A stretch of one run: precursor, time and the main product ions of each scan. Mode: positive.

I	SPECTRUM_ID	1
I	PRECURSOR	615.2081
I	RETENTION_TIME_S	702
m/e|RelativeIntensity
143.094|9
204.189|9
248.086|8
279.094|12
349.067|8
583.235|9
611.239|11
611.321|10
611.710|18
612.265|15
612.712|14
613.126|19
613.229|100
613.328|18
$$$$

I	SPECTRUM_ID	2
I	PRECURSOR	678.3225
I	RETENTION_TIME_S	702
m/e|RelativeIntensity
163.018|18
192.042|18
254.200|21
264.173|49
265.158|22
282.179|62
369.091|23
397.090|19
402.126|20
464.345|20
664.378|100
675.242|45
676.230|37
676.265|38
$$$$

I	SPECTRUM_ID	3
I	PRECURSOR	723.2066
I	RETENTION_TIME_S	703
m/e|RelativeIntensity
249.058|32
277.074|28
373.107|27
467.108|27
469.113|84
495.122|46
497.127|41
685.192|100
686.197|32
719.253|70
719.566|43
720.355|31
721.232|45
721.295|38
$$$$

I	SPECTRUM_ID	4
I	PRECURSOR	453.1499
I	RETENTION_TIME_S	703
m/e|RelativeIntensity
44.942|25
186.972|100
187.977|26
195.051|20
205.123|18
205.979|21
288.990|21
322.014|19
385.055|20
413.120|19
438.421|25
450.136|19
450.814|27
451.267|19
$$$$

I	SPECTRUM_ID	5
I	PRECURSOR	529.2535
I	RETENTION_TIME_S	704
m/e|RelativeIntensity
133.042|24
190.984|27
191.038|100
209.043|20
226.878|27
240.171|25
248.020|23
253.021|52
398.221|20
526.100|27
526.140|42
526.709|21
527.120|40
527.246|23
$$$$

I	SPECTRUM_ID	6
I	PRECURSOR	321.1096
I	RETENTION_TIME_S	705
m/e|RelativeIntensity
113.062|23
184.827|26
200.068|17
220.071|20
223.023|19
252.788|21
257.057|18
261.054|20
261.919|22
278.892|20
279.093|16
319.031|100
319.083|37
319.118|53
$$$$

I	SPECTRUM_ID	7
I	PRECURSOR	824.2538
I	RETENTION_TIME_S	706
m/e|RelativeIntensity
196.826|38
216.825|61
242.846|37
281.977|37
582.190|93
583.199|100
610.204|54
611.187|44
612.200|49
650.781|40
820.991|54
822.015|58
822.057|52
822.170|42
$$$$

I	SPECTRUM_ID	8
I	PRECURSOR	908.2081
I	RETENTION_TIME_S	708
m/e|RelativeIntensity
158.854|44
226.794|100
311.088|11
634.461|21
704.120|16
772.964|14
781.965|23
782.967|14
809.994|13
811.990|16
903.919|21
904.961|15
905.964|21
906.061|26
$$$$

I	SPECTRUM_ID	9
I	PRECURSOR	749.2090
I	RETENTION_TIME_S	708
m/e|RelativeIntensity
285.044|24
468.950|96
469.946|32
471.934|30
520.944|47
521.950|27
644.131|21
678.126|100
679.129|42
746.156|48
746.323|21
746.984|24
747.154|23
747.327|34
$$$$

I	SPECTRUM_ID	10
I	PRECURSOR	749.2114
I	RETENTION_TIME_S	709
m/e|RelativeIntensity
242.997|10
285.142|12
469.115|100
470.114|36
472.095|11
521.129|45
522.131|14
678.365|81
679.368|30
746.425|19
746.590|31
747.245|15
747.427|11
747.588|12
$$$$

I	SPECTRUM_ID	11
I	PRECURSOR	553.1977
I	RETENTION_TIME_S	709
m/e|RelativeIntensity
123.070|27
249.063|28
299.095|26
327.113|25
416.145|26
430.159|24
465.358|28
508.383|24
509.906|34
550.221|32
550.433|100
551.161|67
551.401|32
551.446|39
$$$$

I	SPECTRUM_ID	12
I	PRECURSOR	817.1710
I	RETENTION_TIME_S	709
m/e|RelativeIntensity
414.074|8
452.112|8
469.110|11
678.365|32
679.360|30
680.370|13
749.255|100
750.258|51
751.263|8
771.232|12
813.292|9
814.298|11
815.220|10
815.302|10
$$$$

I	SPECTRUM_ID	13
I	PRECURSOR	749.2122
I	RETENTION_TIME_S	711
m/e|RelativeIntensity
184.979|9
211.132|9
285.143|14
447.136|8
469.114|100
470.118|36
521.125|41
522.130|18
678.365|55
679.369|27
746.417|13
746.583|25
747.423|12
747.587|16
$$$$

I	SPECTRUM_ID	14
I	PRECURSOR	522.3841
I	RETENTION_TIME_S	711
m/e|RelativeIntensity
121.054|45
147.073|44
177.049|44
183.894|58
207.069|44
270.219|100
277.124|43
359.038|46
384.969|49
390.010|49
469.105|49
504.322|57
519.219|61
520.231|45
$$$$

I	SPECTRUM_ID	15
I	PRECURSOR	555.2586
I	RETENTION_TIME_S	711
m/e|RelativeIntensity
226.182|17
271.791|18
299.107|22
300.020|18
329.697|17
357.140|19
372.117|17
551.163|29
551.434|23
551.714|20
552.216|20
553.224|100
553.432|20
553.693|23
$$$$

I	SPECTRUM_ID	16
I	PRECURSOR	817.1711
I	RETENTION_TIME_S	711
m/e|RelativeIntensity
469.114|7
470.118|8
521.125|15
678.362|25
679.369|9
749.255|100
750.255|43
751.252|17
771.219|8
772.233|8
814.292|10
814.321|10
815.215|8
815.302|12
$$$$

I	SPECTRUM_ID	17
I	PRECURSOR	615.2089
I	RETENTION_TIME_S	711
m/e|RelativeIntensity
177.110|34
279.100|51
285.144|34
293.068|45
302.102|35
317.092|53
359.130|52
360.138|38
611.204|51
612.254|40
613.126|65
613.225|100
613.424|35
613.672|46
$$$$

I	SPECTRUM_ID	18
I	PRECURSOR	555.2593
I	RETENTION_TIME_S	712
m/e|RelativeIntensity
209.193|19
254.188|17
279.092|17
282.211|15
299.094|26
499.222|14
538.700|16
552.208|25
552.252|27
553.104|27
553.185|61
553.228|100
553.419|25
553.689|27
$$$$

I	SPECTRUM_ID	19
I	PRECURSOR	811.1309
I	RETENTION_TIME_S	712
m/e|RelativeIntensity
164.053|26
236.081|29
273.090|25
328.917|24
556.033|26
583.047|32
634.431|22
678.361|100
679.357|29
807.203|25
808.375|33
809.237|27
809.345|27
809.388|30
$$$$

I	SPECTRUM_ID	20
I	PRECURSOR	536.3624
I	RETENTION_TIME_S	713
m/e|RelativeIntensity
270.185|46
280.166|45
284.193|81
285.193|43
333.087|43
352.215|51
390.009|51
467.029|43
473.237|45
533.145|94
533.231|62
534.143|43
534.226|84
534.393|100
$$$$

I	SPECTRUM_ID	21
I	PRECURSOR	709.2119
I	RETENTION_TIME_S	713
m/e|RelativeIntensity
248.086|18
289.076|79
290.078|20
303.090|17
305.066|100
306.071|25
329.094|88
357.114|41
358.124|25
373.102|32
374.108|26
375.115|22
543.211|23
583.228|49
$$$$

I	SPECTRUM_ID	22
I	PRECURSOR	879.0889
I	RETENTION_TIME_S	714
m/e|RelativeIntensity
226.873|65
301.112|12
357.940|10
555.029|13
634.413|18
704.361|12
749.254|11
811.175|100
812.173|36
813.164|12
843.295|11
875.285|15
876.302|47
877.313|28
$$$$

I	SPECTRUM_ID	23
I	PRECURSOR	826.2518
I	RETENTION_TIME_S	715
m/e|RelativeIntensity
135.960|5
214.824|8
308.879|5
372.980|4
484.729|5
582.182|15
583.210|15
610.193|9
611.211|7
761.986|6
822.955|7
824.010|100
824.112|11
824.224|6
$$$$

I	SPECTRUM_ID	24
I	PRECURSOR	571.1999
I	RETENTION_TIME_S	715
m/e|RelativeIntensity
120.984|28
121.020|27
143.980|34
226.790|31
248.978|32
268.106|27
278.995|68
286.992|28
304.954|32
533.955|31
554.078|30
568.192|54
568.906|100
569.019|35
$$$$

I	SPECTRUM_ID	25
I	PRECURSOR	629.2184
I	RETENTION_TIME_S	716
m/e|RelativeIntensity
144.002|43
148.993|62
173.036|38
218.950|42
248.971|52
279.000|36
319.042|44
372.974|51
374.988|39
375.986|38
377.000|40
466.209|46
626.486|39
627.018|100
$$$$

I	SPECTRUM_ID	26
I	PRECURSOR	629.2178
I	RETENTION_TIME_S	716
m/e|RelativeIntensity
185.073|28
277.049|34
331.071|34
341.243|28
353.109|30
371.127|35
373.104|34
377.136|57
415.130|28
481.187|28
587.313|31
626.427|41
626.802|31
627.251|100
$$$$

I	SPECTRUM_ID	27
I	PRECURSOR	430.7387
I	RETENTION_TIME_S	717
m/e|RelativeIntensity
158.909|25
177.025|9
226.873|100
227.869|9
229.081|8
239.060|9
252.791|7
317.138|8
410.110|8
427.216|9
429.086|8
429.110|7
429.176|19
429.225|11
$$$$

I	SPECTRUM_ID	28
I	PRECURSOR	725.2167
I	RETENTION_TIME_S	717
m/e|RelativeIntensity
121.082|36
165.067|36
188.016|39
247.047|38
339.223|40
411.154|41
584.996|40
683.119|43
685.190|100
686.193|49
722.219|74
722.270|54
723.245|80
723.458|46
$$$$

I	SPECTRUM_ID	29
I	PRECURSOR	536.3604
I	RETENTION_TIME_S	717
m/e|RelativeIntensity
170.809|55
172.106|56
189.070|64
226.877|55
249.060|100
254.201|49
257.179|53
270.222|79
285.244|54
336.692|52
432.228|49
503.138|59
517.168|53
533.177|67
$$$$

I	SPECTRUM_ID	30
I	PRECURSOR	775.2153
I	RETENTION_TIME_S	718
m/e|RelativeIntensity
469.278|100
470.284|32
472.257|25
547.316|47
672.602|30
704.617|100
705.619|69
772.494|29
772.542|32
772.587|33
772.702|38
772.864|29
773.506|32
773.698|39
$$$$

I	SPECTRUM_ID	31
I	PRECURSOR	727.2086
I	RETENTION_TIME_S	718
m/e|RelativeIntensity
184.172|8
261.152|7
329.178|7
342.260|7
360.296|8
468.278|7
659.418|7
685.434|27
686.435|14
724.679|12
724.747|8
725.413|8
725.517|100
725.663|8
$$$$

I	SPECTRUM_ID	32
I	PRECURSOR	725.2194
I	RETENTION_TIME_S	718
m/e|RelativeIntensity
172.073|34
177.095|31
180.189|32
252.159|38
266.132|55
290.288|38
657.583|40
684.825|33
685.438|40
686.443|100
722.648|36
722.714|42
723.497|54
723.551|48
$$$$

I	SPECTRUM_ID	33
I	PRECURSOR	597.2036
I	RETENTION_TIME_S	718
m/e|RelativeIntensity
164.160|36
233.898|41
277.179|45
279.190|45
283.259|46
327.234|34
341.207|39
345.245|43
352.265|36
555.434|48
593.351|38
594.622|42
595.383|69
595.417|100
$$$$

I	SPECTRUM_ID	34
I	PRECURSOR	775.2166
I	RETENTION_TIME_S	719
m/e|RelativeIntensity
211.133|26
226.869|25
285.145|52
469.115|100
470.116|54
547.131|42
644.348|43
645.353|23
672.370|35
704.366|28
705.372|44
772.427|32
772.595|25
773.227|26
$$$$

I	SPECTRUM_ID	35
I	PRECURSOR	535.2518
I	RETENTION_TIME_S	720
m/e|RelativeIntensity
109.067|56
184.824|36
215.917|49
253.013|40
254.020|38
261.080|49
264.846|37
284.194|57
507.079|37
532.176|40
532.263|44
532.683|36
533.234|47
533.274|100
$$$$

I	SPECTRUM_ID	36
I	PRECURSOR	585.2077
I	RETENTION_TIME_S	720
m/e|RelativeIntensity
158.906|26
286.049|34
287.050|25
307.048|27
357.124|36
537.391|24
548.271|23
553.207|29
582.210|100
582.306|56
582.711|23
583.091|32
583.155|25
583.229|88
$$$$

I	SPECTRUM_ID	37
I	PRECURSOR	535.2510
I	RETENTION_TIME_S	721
m/e|RelativeIntensity
108.003|40
129.894|46
138.944|44
226.965|42
284.102|73
291.099|37
319.003|48
450.929|47
532.034|100
532.101|71
532.478|68
532.950|38
533.084|78
533.199|72
$$$$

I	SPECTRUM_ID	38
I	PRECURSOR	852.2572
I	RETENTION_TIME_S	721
m/e|RelativeIntensity
146.015|6
214.821|7
216.812|13
259.756|7
322.863|6
361.991|7
489.922|7
608.183|13
609.187|12
636.193|20
637.198|6
847.909|9
849.046|7
850.011|100
$$$$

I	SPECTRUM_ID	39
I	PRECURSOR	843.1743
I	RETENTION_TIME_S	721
m/e|RelativeIntensity
496.966|17
497.962|11
518.935|7
613.059|4
626.111|4
704.118|4
774.990|100
775.994|65
776.993|25
777.990|6
796.957|8
797.955|4
839.985|4
841.034|7
$$$$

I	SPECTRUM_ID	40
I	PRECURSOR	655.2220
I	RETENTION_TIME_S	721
m/e|RelativeIntensity
239.977|72
262.943|58
285.115|60
397.972|70
471.050|64
529.019|71
569.026|96
585.035|61
609.029|100
637.041|78
638.176|96
640.041|68
651.019|65
652.016|89
$$$$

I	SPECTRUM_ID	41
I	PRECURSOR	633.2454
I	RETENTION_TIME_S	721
m/e|RelativeIntensity
133.012|18
158.850|26
262.064|13
358.997|16
377.005|27
488.026|14
573.083|100
574.091|34
575.080|24
616.169|16
629.038|30
630.041|18
631.003|27
631.048|90
$$$$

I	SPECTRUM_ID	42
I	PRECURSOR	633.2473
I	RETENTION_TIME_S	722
m/e|RelativeIntensity
145.052|10
226.872|11
262.162|14
279.061|10
279.095|14
545.224|12
569.196|11
573.281|100
574.283|63
575.291|23
616.388|11
629.253|10
630.236|12
631.268|30
$$$$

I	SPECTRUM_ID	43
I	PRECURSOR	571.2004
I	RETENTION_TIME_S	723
m/e|RelativeIntensity
216.103|24
248.117|34
279.094|100
280.097|23
282.221|23
289.067|23
337.144|27
417.186|30
531.351|25
551.352|27
568.200|24
568.394|28
569.105|62
569.225|55
$$$$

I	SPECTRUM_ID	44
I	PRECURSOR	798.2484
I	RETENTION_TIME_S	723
m/e|RelativeIntensity
207.022|44
214.894|57
216.889|61
371.156|49
432.694|47
496.131|53
526.142|75
556.386|100
584.399|70
585.402|62
795.286|67
795.402|56
796.292|88
796.412|56
$$$$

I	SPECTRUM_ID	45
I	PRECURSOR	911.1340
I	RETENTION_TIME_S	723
m/e|RelativeIntensity
291.085|4
497.134|7
498.138|5
519.102|5
700.203|4
728.211|4
775.256|100
776.261|37
777.269|11
782.208|6
783.237|5
812.258|4
907.763|6
909.321|7
$$$$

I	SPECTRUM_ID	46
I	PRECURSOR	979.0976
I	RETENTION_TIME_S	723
m/e|RelativeIntensity
368.783|16
497.134|14
582.028|15
610.421|18
775.255|100
776.270|52
777.257|19
799.232|23
897.279|16
933.148|20
934.163|26
976.438|15
977.334|15
977.434|16
$$$$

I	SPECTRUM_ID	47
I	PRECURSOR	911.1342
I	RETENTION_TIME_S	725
m/e|RelativeIntensity
497.135|9
498.132|4
512.327|4
519.103|4
726.223|4
727.217|4
775.257|100
776.260|55
777.264|16
798.257|4
810.250|6
813.257|5
909.302|4
909.418|4
$$$$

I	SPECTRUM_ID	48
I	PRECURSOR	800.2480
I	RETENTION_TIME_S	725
m/e|RelativeIntensity
200.931|9
216.813|26
224.836|9
226.839|10
292.965|10
518.929|11
540.982|10
556.191|26
557.043|10
558.213|9
586.204|9
797.056|9
797.157|11
798.016|100
$$$$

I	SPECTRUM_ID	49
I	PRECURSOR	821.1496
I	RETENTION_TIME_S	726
m/e|RelativeIntensity
165.970|38
214.818|44
216.821|36
247.919|100
248.924|37
300.901|34
372.991|37
506.922|73
542.882|75
543.880|57
582.189|92
784.963|65
817.019|47
818.989|61
$$$$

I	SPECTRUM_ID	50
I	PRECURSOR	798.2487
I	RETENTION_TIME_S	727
m/e|RelativeIntensity
127.994|49
135.957|60
186.866|54
214.823|63
216.816|77
244.834|68
556.187|100
557.196|71
568.166|49
585.202|65
715.004|66
793.948|64
794.993|81
796.031|76
$$$$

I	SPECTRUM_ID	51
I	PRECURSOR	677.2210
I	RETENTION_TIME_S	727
m/e|RelativeIntensity
184.969|27
288.978|36
292.972|32
293.978|45
294.976|72
298.986|34
326.966|38
327.966|33
466.212|38
674.028|34
674.072|30
675.018|100
675.149|32
675.194|27
$$$$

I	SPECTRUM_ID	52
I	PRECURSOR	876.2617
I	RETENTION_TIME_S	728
m/e|RelativeIntensity
265.826|7
318.070|7
335.019|10
358.013|7
554.834|10
582.852|12
662.217|8
663.202|10
687.167|8
804.018|7
810.891|100
811.898|49
871.989|8
873.987|15
$$$$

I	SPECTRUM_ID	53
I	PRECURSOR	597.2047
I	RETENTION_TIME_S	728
m/e|RelativeIntensity
121.062|9
190.062|10
266.122|11
268.220|10
279.097|100
280.098|19
309.120|10
340.217|9
341.128|18
362.803|12
408.149|12
492.388|10
553.285|11
595.162|33
$$$$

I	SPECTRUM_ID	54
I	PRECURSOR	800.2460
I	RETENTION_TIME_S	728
m/e|RelativeIntensity
117.012|12
214.892|15
365.038|11
504.267|11
525.044|11
535.288|12
556.384|25
585.403|11
796.277|13
796.353|12
796.403|17
797.415|16
798.293|100
798.412|25
$$$$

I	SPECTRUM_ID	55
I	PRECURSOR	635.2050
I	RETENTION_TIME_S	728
m/e|RelativeIntensity
158.911|75
226.874|35
262.161|39
280.166|37
294.080|30
303.084|41
362.797|73
430.761|74
510.382|31
631.265|45
632.215|37
633.202|56
633.276|100
633.580|31
$$$$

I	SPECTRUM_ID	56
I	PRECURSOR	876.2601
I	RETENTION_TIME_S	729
m/e|RelativeIntensity
226.871|13
555.018|8
583.041|16
584.035|8
597.047|10
634.401|11
634.428|11
737.236|8
737.270|9
811.172|100
812.180|48
813.178|17
874.315|11
874.404|8
$$$$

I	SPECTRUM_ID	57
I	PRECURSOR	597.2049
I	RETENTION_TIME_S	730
m/e|RelativeIntensity
158.917|3
279.109|100
280.111|23
281.112|5
341.140|18
594.121|4
594.195|3
594.469|3
595.197|4
$$$$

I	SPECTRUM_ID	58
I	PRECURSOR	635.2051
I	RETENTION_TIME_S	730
m/e|RelativeIntensity
158.915|55
226.881|67
277.086|51
357.123|55
362.814|98
376.134|68
407.114|36
430.781|76
482.383|39
631.276|48
631.336|50
631.392|41
633.221|74
633.311|100
$$$$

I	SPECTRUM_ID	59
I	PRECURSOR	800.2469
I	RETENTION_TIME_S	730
m/e|RelativeIntensity
216.909|18
226.884|7
238.086|6
289.189|9
462.185|6
556.408|17
557.406|6
584.429|15
585.440|11
669.373|7
796.425|6
797.362|7
797.459|6
798.327|100
$$$$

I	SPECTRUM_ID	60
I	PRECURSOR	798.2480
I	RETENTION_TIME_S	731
m/e|RelativeIntensity
327.042|62
401.959|65
557.239|94
584.260|100
585.253|60
586.626|57
731.209|67
794.053|66
794.229|62
794.272|60
795.101|79
796.059|78
796.099|70
796.227|69
$$$$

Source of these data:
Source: Cyanobacteria
MS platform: maXis
Preparation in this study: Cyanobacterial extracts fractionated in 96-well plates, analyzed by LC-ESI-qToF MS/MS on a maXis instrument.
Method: LC-ESI-qToF MS/MS, maXis
Project: Cyanobacteria
MassIVE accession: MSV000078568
